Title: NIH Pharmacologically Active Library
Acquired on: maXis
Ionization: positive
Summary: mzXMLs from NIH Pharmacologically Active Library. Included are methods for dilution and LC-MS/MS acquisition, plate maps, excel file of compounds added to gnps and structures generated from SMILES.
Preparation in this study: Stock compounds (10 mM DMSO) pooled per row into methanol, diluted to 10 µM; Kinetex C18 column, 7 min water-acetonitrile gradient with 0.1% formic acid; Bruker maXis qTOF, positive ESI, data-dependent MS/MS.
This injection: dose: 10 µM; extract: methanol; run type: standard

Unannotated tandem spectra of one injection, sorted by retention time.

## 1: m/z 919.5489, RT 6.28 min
mass:
117.9113, 133.0574, 135.0016, 186.0343, 210.0876, 234.1113, 250.9050, 256.9693, 276.1253, 291.0121, 299.9208, 317.3925, 321.9276, 389.9540, 404.9245, 405.1693, 406.1723, 407.2054, 411.7740, 453.9441, 454.9443, 457.7917, 482.9883, 537.3927, 538.3923, 539.3934, 565.9595, 579.5141, 677.9827, 678.9650, 679.3401, 704.9026, 719.1466, 783.6088, 789.9876, 790.9805
INTENSITY:
20, 21, 23, 19, 21, 39, 27, 23, 20, 24, 19, 20, 39, 20, 19, 86, 34, 26, 20, 39, 20, 23, 23, 96, 49, 25, 86, 20, 100, 32, 19, 20, 20, 22, 60, 39

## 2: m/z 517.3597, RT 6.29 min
mass:
59.0045, 89.0066, 103.9666, 105.0001, 106.9960, 115.0031, 115.0215, 133.0312, 134.0367, 139.8900, 143.0161, 144.0217, 145.0163, 161.0353, 166.9116, 181.0058, 190.9613, 192.9080, 220.1762, 223.1573, 244.1819, 250.1806, 253.1391, 300.9317, 329.1732, 331.1623, 335.1548, 349.1796, 370.2548, 383.9951, 409.4913, 411.9438, 434.8062, 439.9928, 447.1568, 497.1476
INTENSITY:
13, 31, 16, 69, 15, 13, 27, 18, 16, 22, 100, 26, 13, 17, 17, 16, 13, 17, 13, 13, 16, 17, 20, 17, 14, 18, 16, 42, 17, 13, 15, 14, 16, 15, 14, 13

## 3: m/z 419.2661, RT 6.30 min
mass:
84.0443, 149.9666, 158.8396, 163.1199, 171.0617, 178.0855, 192.9412, 199.0939, 211.1883, 221.1223, 237.1115, 238.1608, 250.9020, 271.0326, 273.2325, 294.1307, 297.0565, 299.1424, 305.1414, 309.1914, 311.8710, 322.8947, 333.1865, 365.8674, 385.0957, 392.2017
INTENSITY:
77, 74, 66, 54, 74, 64, 46, 100, 77, 61, 64, 52, 74, 66, 43, 77, 59, 72, 64, 87, 51, 69, 52, 71, 54, 59

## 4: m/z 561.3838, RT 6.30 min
mass:
102.0958, 116.9730, 123.0892, 160.9332, 164.8966, 165.1676, 185.9394, 188.0706, 199.0883, 227.0574, 240.9271, 249.1019, 259.1243, 304.7556, 308.1214, 318.8801, 339.0467, 340.8486, 340.8963, 342.3642, 344.1268, 369.7992, 371.2359, 372.0033, 385.1660, 391.1106, 400.2124, 419.8466, 427.0798, 436.7632, 498.8132, 503.7955, 525.3168, 559.3062, 559.4897, 561.3912
INTENSITY:
38, 37, 55, 33, 54, 49, 52, 41, 20, 41, 31, 62, 46, 40, 27, 48, 47, 19, 20, 19, 48, 36, 44, 22, 36, 59, 21, 32, 21, 55, 59, 57, 21, 38, 35, 100

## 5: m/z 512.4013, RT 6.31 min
mass:
49.9087, 105.0031, 115.0209, 120.0869, 133.9814, 134.0943, 143.0159, 145.1026, 159.0931, 160.1082, 161.0325, 167.0865, 185.8308, 194.0902, 195.0922, 196.1086, 206.0940, 207.1010, 221.1046, 223.1190, 224.1188, 226.0657, 235.1174, 237.1406, 243.9363, 255.9367, 263.1415, 269.1093, 300.9110, 321.9762, 372.7484, 398.7603, 461.1025, 495.3475, 509.4312, 510.2446
INTENSITY:
20, 20, 68, 18, 26, 20, 100, 22, 20, 28, 27, 20, 18, 21, 23, 24, 23, 16, 18, 22, 22, 23, 19, 21, 19, 22, 29, 21, 22, 17, 20, 16, 16, 20, 16, 19

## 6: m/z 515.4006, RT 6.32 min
mass:
89.0048, 99.0279, 101.0205, 104.9987, 105.0122, 115.0197, 116.0340, 123.1155, 124.8463, 130.8298, 133.0297, 142.9050, 143.0160, 144.0175, 159.1003, 195.0922, 199.1357, 200.0918, 215.0378, 223.1234, 228.1319, 233.0068, 233.0675, 238.1450, 290.8929, 306.2092, 306.8434, 359.3667, 412.3592, 439.3243, 457.2674, 474.5718, 477.3117, 480.9103, 512.3364, 513.3641
INTENSITY:
34, 22, 20, 23, 23, 84, 18, 21, 19, 18, 30, 26, 100, 19, 23, 17, 23, 18, 26, 18, 28, 17, 18, 20, 19, 22, 19, 17, 19, 22, 17, 17, 18, 23, 17, 17

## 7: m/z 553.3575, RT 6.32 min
mass:
112.0551, 123.1199, 128.0085, 141.0506, 151.0897, 156.0746, 171.1082, 173.1555, 182.0836, 197.1185, 202.1099, 208.1675, 219.0314, 231.2086, 287.1367, 288.1733, 293.1593, 293.1820, 297.2687, 303.3668, 332.7899, 340.3227, 353.2578, 353.8117, 354.3411, 398.3583, 411.9471, 431.9506, 434.9258, 466.2447, 519.3251, 531.3409, 537.1652, 537.4189, 551.3618, 551.4205
INTENSITY:
36, 54, 47, 53, 52, 56, 51, 55, 39, 35, 44, 46, 49, 52, 44, 42, 52, 44, 38, 45, 49, 42, 39, 38, 54, 39, 49, 36, 47, 40, 62, 36, 36, 46, 100, 45

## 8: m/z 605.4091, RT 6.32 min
mass:
144.0685, 201.1743, 213.9389, 255.1249, 277.1810, 279.1861, 286.1261, 314.0359, 315.1903, 318.3857, 320.6698, 331.2160, 335.1396, 343.2185, 356.9710, 378.1779, 382.8369, 393.9096, 396.2953, 443.0995, 443.4348, 451.3113, 452.8136, 453.2542, 463.2240, 531.6117, 537.3935, 538.3883, 539.3909, 543.3134, 554.9924, 569.7183, 585.6095, 600.9628, 603.4391, 603.8108
INTENSITY:
56, 57, 36, 30, 40, 44, 57, 57, 26, 37, 51, 100, 35, 55, 48, 35, 36, 48, 23, 32, 32, 52, 30, 26, 45, 34, 35, 42, 34, 24, 40, 34, 32, 23, 43, 25

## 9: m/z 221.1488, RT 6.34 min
mass:
89.0750, 91.0528, 103.0519, 107.0452, 107.0813, 108.0505, 109.1006, 111.0766, 112.0846, 116.9686, 119.0863, 120.0887, 121.0647, 122.0665, 130.0785, 131.0849, 133.1003, 134.1047, 135.0815, 137.0256, 137.1024, 138.0672, 142.0711, 143.0859, 145.0640, 145.0976, 147.0871, 147.1161, 151.0701, 153.0828, 153.1025, 157.0858, 163.1117, 164.1146, 173.0979, 179.1040
INTENSITY:
39, 89, 51, 51, 45, 47, 56, 76, 40, 43, 100, 52, 38, 51, 52, 45, 44, 53, 81, 39, 50, 73, 41, 40, 49, 93, 49, 45, 45, 43, 49, 49, 50, 40, 38, 50

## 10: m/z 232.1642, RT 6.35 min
mass:
49.9466, 52.9052, 84.8728, 90.0300, 91.0375, 105.9505, 113.8957, 115.0542, 120.0431, 122.0599, 131.9180, 144.0818, 145.0880, 147.0654, 157.0922, 159.1003, 159.1179, 160.0810, 162.1044, 164.1024, 173.9081, 174.1290, 179.0363, 179.1146, 180.0321, 184.1111, 185.1174, 187.0998, 189.0679, 190.1614, 201.1161, 202.1230, 203.1217, 206.1251, 216.1382, 217.1427
INTENSITY:
13, 12, 12, 11, 11, 11, 11, 13, 12, 13, 12, 10, 10, 11, 11, 12, 12, 12, 11, 13, 11, 11, 11, 11, 10, 30, 11, 11, 11, 12, 12, 30, 11, 13, 100, 96

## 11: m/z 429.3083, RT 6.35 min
mass:
102.0273, 110.9769, 133.0635, 144.0781, 145.0545, 155.0047, 173.1372, 182.0729, 187.1570, 202.9625, 203.1100, 216.1337, 216.9832, 242.1393, 261.0756, 287.1270, 291.9293, 293.1752, 311.1890, 311.2988, 341.2314, 342.2495, 343.1043, 345.1794, 368.3418, 376.2259, 381.2186, 385.1732, 385.2592, 387.2032, 391.2793, 395.1906, 402.3289, 407.7968, 410.3530, 429.3132
INTENSITY:
12, 11, 16, 9, 11, 12, 13, 9, 12, 11, 10, 8, 12, 7, 8, 8, 9, 10, 10, 15, 12, 10, 9, 9, 8, 10, 9, 8, 10, 10, 13, 12, 14, 12, 8, 100

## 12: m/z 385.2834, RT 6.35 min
mass:
106.9258, 116.1155, 136.9976, 149.0756, 152.8859, 158.9322, 174.1260, 175.0148, 181.1957, 182.0890, 196.8504, 200.1594, 209.0127, 216.9906, 217.0770, 217.1034, 249.0104, 262.0155, 268.1661, 274.7409, 280.0748, 295.1107, 297.2242, 300.1204, 308.1418, 311.3014, 312.2889, 317.2610, 318.2721, 343.1596, 345.4124, 354.4035, 355.2246, 374.1902
INTENSITY:
83, 26, 62, 100, 43, 62, 51, 52, 72, 100, 38, 49, 94, 62, 51, 48, 58, 54, 78, 83, 65, 51, 51, 68, 82, 58, 48, 14, 82, 49, 89, 43, 69, 45

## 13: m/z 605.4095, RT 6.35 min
mass:
153.0853, 175.1518, 221.1457, 222.1205, 236.9640, 240.9978, 242.8553, 297.0526, 303.2802, 313.9058, 319.8969, 327.1211, 330.2460, 333.2332, 352.1440, 354.0851, 355.8401, 363.0284, 371.8683, 390.6968, 392.1420, 402.8840, 407.0375, 418.1308, 432.0086, 443.1583, 449.0050, 453.3560, 467.2079, 473.6531, 499.3950, 537.3806, 538.3955, 556.0480, 561.8831, 597.6448
INTENSITY:
59, 58, 55, 77, 87, 72, 46, 45, 48, 70, 46, 54, 52, 42, 46, 76, 62, 59, 58, 69, 55, 44, 55, 63, 45, 54, 45, 45, 56, 68, 54, 69, 100, 45, 63, 58

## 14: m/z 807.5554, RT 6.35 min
mass:
173.9553, 240.9576, 253.9690, 276.2738, 288.0586, 308.8340, 345.2200, 346.8009, 352.1851, 387.1288, 392.0710, 414.7961, 431.7728, 440.9571, 465.9182, 479.9463, 525.7722, 528.3311, 531.0429, 535.4322, 537.3931, 538.3105, 538.3954, 539.4023, 543.1975, 559.1688, 561.5387, 570.1128, 577.3067, 578.3199, 579.3361, 625.1789, 650.2740, 674.8181, 702.8951, 729.3551
INTENSITY:
14, 12, 9, 9, 11, 12, 15, 10, 9, 9, 13, 9, 10, 11, 12, 11, 13, 9, 9, 13, 100, 10, 41, 11, 10, 12, 10, 10, 10, 10, 12, 10, 9, 9, 10, 10

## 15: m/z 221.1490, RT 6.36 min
mass:
55.8999, 69.9905, 103.0544, 107.0505, 109.1022, 111.1007, 115.0564, 116.9277, 117.0642, 119.0846, 120.0898, 121.0024, 121.0604, 123.0430, 123.0794, 124.0848, 132.0874, 133.1020, 135.0782, 137.0956, 138.0644, 145.1024, 146.1064, 147.1151, 149.1292, 151.0751, 153.0903, 153.1076, 159.1175, 161.1329, 163.0764, 163.1086, 165.0882, 175.1526, 179.0402, 191.1069
INTENSITY:
33, 33, 35, 31, 65, 32, 35, 34, 41, 70, 49, 30, 88, 31, 100, 36, 30, 57, 53, 37, 32, 39, 39, 37, 32, 32, 47, 33, 32, 41, 32, 52, 34, 34, 30, 32

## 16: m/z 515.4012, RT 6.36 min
mass:
82.9277, 83.0274, 89.0075, 95.0886, 102.0897, 105.0011, 115.0190, 116.0256, 118.0950, 127.1476, 129.9890, 133.0337, 143.0158, 144.0185, 154.1042, 161.0268, 163.0142, 184.8850, 202.1061, 233.1741, 290.1265, 310.2350, 318.8052, 329.0754, 332.8593, 340.9475, 348.9172, 368.3519, 369.3512, 392.1856, 435.2002, 435.4203, 446.1427, 472.0911, 500.7841, 512.4655
INTENSITY:
21, 25, 28, 29, 22, 45, 60, 19, 24, 22, 20, 41, 100, 28, 22, 27, 22, 22, 19, 19, 23, 25, 22, 22, 22, 19, 28, 42, 41, 22, 27, 30, 21, 20, 28, 33

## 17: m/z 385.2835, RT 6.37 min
mass:
109.0293, 125.9900, 133.1004, 136.1162, 167.0529, 173.0198, 184.8904, 191.8368, 195.1786, 207.0178, 212.1350, 216.9804, 227.9158, 233.1103, 239.1630, 241.1432, 253.0344, 254.1406, 301.0178, 311.2975, 315.1801, 331.1294, 332.9900, 382.2261
INTENSITY:
100, 16, 89, 60, 45, 78, 76, 76, 62, 27, 69, 80, 96, 78, 67, 49, 96, 62, 96, 80, 71, 76, 73, 53

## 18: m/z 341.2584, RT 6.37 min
mass:
96.0812, 105.0673, 168.9465, 169.0241, 173.1007, 185.0393, 195.1119, 216.9775, 217.9901, 230.9184, 234.9982, 236.1652, 236.8999, 252.9996, 271.1635, 276.1550, 283.1546, 289.1645, 310.8383, 319.1109, 321.1907, 341.2560
INTENSITY:
63, 59, 51, 47, 43, 38, 47, 40, 42, 37, 100, 39, 29, 54, 39, 63, 46, 37, 42, 49, 37, 43

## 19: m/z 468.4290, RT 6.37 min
mass:
102.0913, 103.0835, 109.1012, 123.1160, 149.1298, 157.0036, 166.1486, 219.1937, 250.2087, 276.9295, 280.2149, 310.3023, 311.2935, 312.2964, 328.3204, 329.3260, 330.3548, 335.7852, 347.1460, 364.8019, 368.3517, 369.3547, 370.3553, 389.7810, 394.3728, 412.3790, 413.3893
INTENSITY:
16, 2, 2, 3, 3, 2, 3, 2, 2, 2, 2, 3, 80, 22, 15, 3, 3, 2, 2, 2, 100, 32, 6, 2, 3, 3, 2

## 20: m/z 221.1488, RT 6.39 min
mass:
85.9490, 97.9712, 101.9490, 109.0611, 111.0798, 115.0543, 119.0899, 126.9794, 138.0691, 143.1503, 147.1138, 160.0862, 160.9890, 163.1351, 173.0117, 194.9062, 200.0779
INTENSITY:
40, 41, 35, 40, 35, 30, 100, 29, 29, 5, 39, 30, 45, 29, 29, 47, 12

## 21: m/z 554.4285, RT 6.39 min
mass:
53.9002, 59.9809, 79.9550, 102.0896, 115.0394, 123.1166, 129.1122, 136.0721, 147.1114, 151.1510, 176.9425, 185.1395, 219.7599, 221.7886, 229.9214, 242.8493, 245.1656, 247.9627, 273.1797, 283.2609, 284.2794, 287.1542, 294.9811, 300.2909, 313.1761, 314.3115, 314.8481, 315.1560, 340.3188, 341.3238, 366.3368, 368.3498, 373.0749, 441.5052, 551.3513, 552.3282
INTENSITY:
9, 9, 8, 23, 8, 28, 9, 7, 8, 9, 8, 8, 9, 8, 8, 10, 11, 10, 9, 59, 11, 8, 8, 8, 11, 8, 10, 7, 100, 32, 12, 7, 11, 9, 14, 9

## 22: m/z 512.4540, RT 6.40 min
mass:
63.9109, 65.0553, 102.0920, 104.9960, 115.0243, 123.0803, 123.1134, 123.8344, 129.0964, 143.0172, 157.1059, 161.0252, 179.0455, 190.8401, 201.1802, 238.1392, 251.1541, 279.1931, 287.8629, 311.2902, 312.3073, 314.2832, 317.1194, 320.2177, 328.3213, 329.3282, 343.1526, 359.1823, 368.1168, 368.3526, 380.2791, 387.2467, 388.8542, 450.2554, 466.2796, 509.2646
INTENSITY:
19, 19, 25, 23, 26, 23, 16, 17, 27, 100, 28, 37, 22, 18, 26, 21, 28, 18, 23, 36, 23, 16, 29, 19, 25, 16, 19, 19, 23, 53, 19, 15, 19, 21, 20, 15

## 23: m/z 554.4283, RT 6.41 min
mass:
54.0333, 91.9534, 102.0940, 115.9678, 119.8820, 123.1201, 124.1182, 128.1064, 137.8658, 150.0885, 183.9769, 205.1008, 231.0063, 255.1667, 256.9662, 274.2105, 283.2639, 284.2677, 298.2068, 299.3525, 301.1424, 307.1649, 311.2949, 311.8359, 313.1729, 320.8950, 322.8268, 339.8572, 340.3194, 341.3238, 342.3340, 345.2983, 366.3340, 403.0245, 414.9792, 508.9865
INTENSITY:
9, 8, 18, 9, 11, 17, 8, 10, 13, 11, 8, 8, 8, 9, 8, 8, 56, 15, 8, 9, 9, 8, 8, 8, 14, 8, 11, 9, 100, 15, 14, 13, 12, 9, 11, 8

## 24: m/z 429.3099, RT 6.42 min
mass:
102.0938, 110.0314, 133.0660, 158.9626, 163.1479, 169.2184, 187.1273, 189.0490, 203.0961, 207.0523, 214.1693, 220.7466, 226.9494, 232.7794, 234.9954, 241.1434, 246.1390, 250.2026, 260.8606, 276.1651, 277.0490, 277.1053, 280.8619, 294.1990, 294.8788, 298.8293, 311.1404, 324.3305, 350.1901, 358.2702, 372.9560, 406.2635, 413.1971, 416.8586, 418.3798, 427.3842
INTENSITY:
85, 52, 38, 74, 64, 54, 75, 74, 58, 51, 52, 52, 70, 54, 41, 55, 64, 52, 43, 100, 48, 78, 54, 49, 51, 56, 61, 74, 75, 80, 39, 64, 45, 52, 62, 42

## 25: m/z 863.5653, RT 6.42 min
mass:
141.0554, 202.9770, 216.1253, 261.8162, 279.9187, 308.8975, 345.2280, 349.1750, 350.1862, 351.1891, 364.2284, 377.1613, 378.9609, 383.2427, 405.8183, 415.1900, 460.8248, 471.8407, 477.2083, 486.1325, 531.7137, 533.7534, 536.6285, 537.3948, 537.8122, 538.4023, 539.4022, 541.7931, 566.2471, 591.2111, 591.3322, 728.6147, 744.4739, 776.4272, 786.7101, 799.0342
INTENSITY:
8, 8, 8, 11, 12, 7, 10, 100, 64, 11, 11, 7, 9, 7, 7, 7, 9, 9, 11, 11, 9, 10, 7, 62, 9, 36, 14, 8, 8, 8, 9, 8, 8, 8, 9, 13

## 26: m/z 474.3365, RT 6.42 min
mass:
94.0958, 119.0835, 135.1173, 160.0007, 162.0946, 172.8417, 180.0778, 184.8932, 188.1497, 190.1617, 197.0938, 201.1634, 210.8992, 229.1827, 231.2073, 245.2125, 269.1354, 270.7902, 284.1504, 295.0770, 296.1858, 308.2303, 313.2997, 314.0048, 317.2083, 326.1360, 337.1620, 361.7446, 377.2077, 391.2563, 403.1923, 415.2387, 431.0542, 456.3664, 460.2994, 471.3998
INTENSITY:
88, 84, 72, 76, 70, 50, 64, 76, 90, 88, 82, 58, 80, 64, 68, 84, 52, 50, 88, 80, 44, 46, 62, 78, 64, 52, 66, 54, 96, 68, 56, 56, 66, 58, 70, 100

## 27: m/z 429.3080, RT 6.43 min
mass:
117.0720, 128.9811, 140.9560, 141.9977, 148.9543, 158.1404, 158.9248, 178.8645, 189.1720, 191.8974, 200.1370, 216.1368, 226.1164, 234.9830, 242.8369, 247.1641, 253.0059, 261.8224, 267.1504, 269.0307, 275.1405, 287.7109, 295.2136, 334.7684, 342.8355, 343.2115, 355.0111, 359.2577, 371.2126, 378.8133, 381.1529, 383.1255, 385.1892, 407.2698, 414.3790, 427.2193
INTENSITY:
84, 55, 64, 64, 73, 51, 55, 76, 62, 58, 98, 67, 87, 60, 73, 69, 87, 64, 53, 73, 78, 71, 62, 60, 53, 55, 53, 89, 98, 56, 67, 65, 100, 93, 98, 65

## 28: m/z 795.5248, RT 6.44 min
mass:
138.1369, 149.0952, 208.1017, 219.1701, 247.0483, 249.2368, 277.2078, 278.2227, 314.1315, 317.1903, 333.0227, 365.9014, 372.3370, 377.1417, 388.8699, 440.0927, 443.3556, 454.7347, 468.0735, 481.1247, 492.0171, 494.9972, 537.3956, 537.4206, 538.4116, 539.3638, 540.3812, 579.4037, 595.4576, 615.3349, 751.8173, 781.5873, 783.7200, 784.6452, 793.4172, 793.8546
INTENSITY:
71, 39, 59, 47, 44, 36, 47, 56, 37, 38, 60, 36, 55, 47, 43, 45, 38, 45, 48, 53, 37, 37, 49, 47, 100, 40, 41, 37, 52, 48, 53, 41, 37, 37, 38, 41

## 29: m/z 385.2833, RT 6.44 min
mass:
55.9788, 71.9422, 104.9796, 105.0673, 119.0443, 122.0930, 133.0682, 144.9276, 148.9971, 180.9227, 200.9206, 204.1810, 211.0002, 219.0287, 249.0703, 252.1329, 253.8995, 259.0793, 266.0324, 278.1032, 287.0193, 311.1998, 314.2796, 315.8730, 317.1159, 319.3777, 320.3103, 321.1087, 336.7561, 341.2343, 345.1796, 345.2647, 365.1479, 368.3535, 382.3467
INTENSITY:
63, 58, 55, 54, 61, 51, 100, 84, 67, 57, 63, 52, 55, 58, 49, 45, 46, 51, 22, 73, 52, 60, 72, 55, 78, 57, 30, 43, 75, 40, 46, 46, 51, 42, 60

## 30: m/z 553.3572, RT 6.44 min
mass:
102.0897, 109.1062, 115.9634, 115.9805, 123.1180, 159.0754, 173.9948, 199.1022, 239.0276, 258.0359, 283.2417, 283.2712, 284.2710, 285.1710, 290.0248, 300.2862, 313.1769, 340.3210, 341.3342, 342.3197, 366.3283, 373.1209, 375.2848, 400.1762, 429.1550, 431.3555, 442.4215, 465.2443, 485.1934, 503.3618, 512.4045, 513.3286, 537.4471, 543.9683, 551.3491, 551.6454
INTENSITY:
38, 35, 30, 33, 36, 48, 40, 47, 57, 43, 39, 64, 42, 30, 37, 40, 33, 100, 39, 38, 29, 33, 35, 33, 38, 38, 50, 31, 39, 29, 32, 31, 31, 33, 45, 34

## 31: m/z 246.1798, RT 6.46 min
mass:
132.9672, 146.0905, 160.0811, 174.0927, 174.1269, 175.1215, 176.1099, 189.1092, 200.1066, 201.1113, 203.1250, 214.1214, 215.1293, 216.1384, 217.1417, 218.1412, 221.1014, 230.1543, 231.1596, 232.1617
INTENSITY:
3, 2, 3, 3, 3, 3, 2, 2, 7, 5, 4, 9, 9, 14, 4, 2, 4, 100, 49, 6

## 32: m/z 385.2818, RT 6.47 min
mass:
121.1075, 127.9884, 161.1203, 169.1483, 171.0329, 216.0959, 221.1606, 225.9698, 228.1171, 231.9115, 243.1905, 253.0027, 258.2310, 300.1448, 309.1986, 311.2805, 311.3753, 341.2416, 366.3279, 367.1970, 368.3420, 368.8694, 372.0260, 382.2572
INTENSITY:
66, 59, 51, 45, 34, 29, 56, 43, 52, 46, 30, 36, 48, 64, 100, 43, 9, 62, 65, 30, 39, 43, 34, 54

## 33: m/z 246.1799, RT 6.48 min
mass:
45.0443, 108.9960, 110.1377, 129.0669, 134.1015, 135.0963, 136.9906, 138.0199, 139.8899, 142.0772, 147.1026, 148.1173, 158.0627, 161.0798, 174.0941, 175.0884, 175.1348, 178.0375, 186.9066, 189.1500, 200.1066, 201.1098, 201.1434, 203.1311, 204.8555, 207.1007, 214.1211, 215.1248, 215.9407, 216.1379, 217.1400, 221.0995, 230.1530, 231.1597, 232.1616, 233.1315
INTENSITY:
3, 3, 4, 3, 3, 3, 3, 3, 3, 3, 5, 3, 3, 3, 3, 3, 3, 3, 3, 3, 3, 3, 3, 3, 3, 3, 7, 7, 3, 16, 4, 5, 100, 47, 5, 3

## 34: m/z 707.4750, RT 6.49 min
mass:
133.0842, 135.9583, 159.1456, 189.0132, 199.0965, 246.9231, 253.8676, 255.9236, 311.2874, 343.8458, 352.9214, 361.7895, 375.1419, 375.1920, 442.0990, 461.1611, 476.8511, 481.9936, 482.2646, 486.9045, 501.3675, 502.8437, 519.8879, 525.2844, 526.2745, 546.3892, 553.4417, 566.3126, 571.3778, 600.2997, 633.4124, 644.7284, 662.7481, 691.1567, 702.0460, 702.6263
INTENSITY:
53, 48, 67, 57, 48, 57, 51, 53, 64, 60, 55, 52, 45, 52, 44, 45, 64, 48, 48, 53, 53, 48, 67, 100, 44, 59, 55, 55, 61, 45, 53, 48, 57, 71, 73, 44

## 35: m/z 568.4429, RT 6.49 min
mass:
73.9464, 74.0268, 95.0857, 98.0716, 101.0220, 102.0917, 103.1001, 104.9204, 123.1163, 125.1335, 130.8617, 152.0994, 153.1272, 158.8469, 178.1756, 201.8893, 212.1726, 231.9447, 261.2140, 273.9992, 282.1004, 291.3005, 310.0876, 311.2935, 312.2967, 314.3889, 328.1150, 328.3185, 353.2056, 367.2023, 368.3516, 369.3520, 370.3555, 394.3672, 395.3853, 565.3405
INTENSITY:
2, 3, 3, 3, 3, 21, 3, 3, 25, 5, 3, 3, 3, 3, 3, 3, 2, 3, 2, 2, 3, 4, 4, 61, 18, 3, 3, 8, 3, 3, 100, 28, 4, 5, 3, 3

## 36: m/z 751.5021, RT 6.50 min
mass:
135.0015, 189.0406, 225.1148, 238.0991, 239.0644, 246.1887, 257.8728, 280.1748, 292.0722, 309.1989, 316.1665, 330.8939, 340.3192, 342.1870, 377.1707, 387.2190, 406.1667, 416.3258, 482.2121, 492.2906, 492.8428, 537.3910, 538.4117, 543.9401, 564.8500, 578.3451, 592.7310, 607.1366, 612.4180, 632.2358, 638.1651, 668.1700, 710.3727, 711.3631, 741.3047, 747.5009
INTENSITY:
73, 84, 64, 59, 70, 55, 87, 66, 59, 73, 79, 71, 70, 59, 86, 57, 71, 73, 73, 100, 87, 71, 70, 71, 55, 54, 77, 54, 77, 75, 54, 61, 57, 64, 66, 71

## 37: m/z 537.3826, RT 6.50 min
mass:
98.9704, 123.1155, 125.1356, 147.0147, 152.0502, 158.0952, 159.1179, 177.9471, 194.1120, 195.9772, 216.9831, 220.1197, 227.1379, 234.9883, 235.0101, 250.1486, 252.1326, 259.2616, 269.0239, 283.1542, 286.9684, 291.2834, 309.2013, 311.2872, 334.1638, 339.2513, 343.1631, 369.1949, 371.2045, 375.2149, 385.1807, 407.7725, 416.4839, 474.9620, 535.4228, 537.3898
INTENSITY:
4, 8, 4, 5, 4, 5, 4, 4, 5, 4, 4, 5, 4, 4, 4, 4, 4, 4, 5, 4, 4, 4, 4, 4, 4, 4, 4, 7, 6, 4, 5, 4, 5, 5, 4, 100

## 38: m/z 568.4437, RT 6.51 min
mass:
56.9329, 102.0905, 111.1153, 116.1133, 122.9065, 123.1148, 125.1222, 128.1058, 131.1419, 134.8395, 163.0942, 184.1656, 212.0536, 214.7606, 221.0716, 247.8590, 260.2625, 278.7572, 307.9426, 309.0018, 311.2029, 311.2961, 312.2987, 313.3013, 328.3191, 329.2014, 361.1687, 368.3500, 369.3539, 370.3596, 371.3617, 394.3647, 395.3672, 443.0995, 531.3730, 565.3698
INTENSITY:
4, 21, 4, 4, 4, 18, 3, 10, 4, 5, 4, 4, 3, 3, 3, 3, 4, 3, 3, 3, 3, 72, 16, 4, 7, 4, 4, 100, 45, 7, 3, 17, 6, 4, 3, 4

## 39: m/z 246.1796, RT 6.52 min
mass:
55.0193, 78.1024, 113.0560, 145.0880, 173.0926, 174.0891, 174.9042, 188.1029, 202.1268, 214.1249, 215.1166, 216.1363, 221.0982, 230.1524, 230.1958, 230.8244, 231.1584, 232.1720, 246.1835
INTENSITY:
33, 31, 26, 15, 16, 25, 25, 26, 35, 15, 17, 27, 30, 100, 12, 11, 35, 33, 85

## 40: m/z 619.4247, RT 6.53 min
mass:
107.0947, 133.0429, 175.1387, 204.9637, 217.0565, 240.9603, 242.9515, 245.0127, 265.2148, 269.7624, 290.9474, 309.1945, 345.2386, 389.1838, 398.0686, 423.8974, 438.2531, 454.7006, 487.1681, 496.7452, 511.7827, 514.9305, 537.3824, 538.1854, 541.6077, 556.8699, 564.3629, 577.3043, 577.3334, 578.3451, 592.2223, 600.2266, 600.9193, 606.3130, 609.2719, 611.2090
INTENSITY:
42, 42, 44, 39, 35, 60, 35, 36, 41, 43, 39, 36, 43, 39, 42, 42, 40, 37, 35, 40, 39, 39, 100, 39, 35, 41, 36, 44, 45, 82, 36, 44, 35, 37, 35, 47
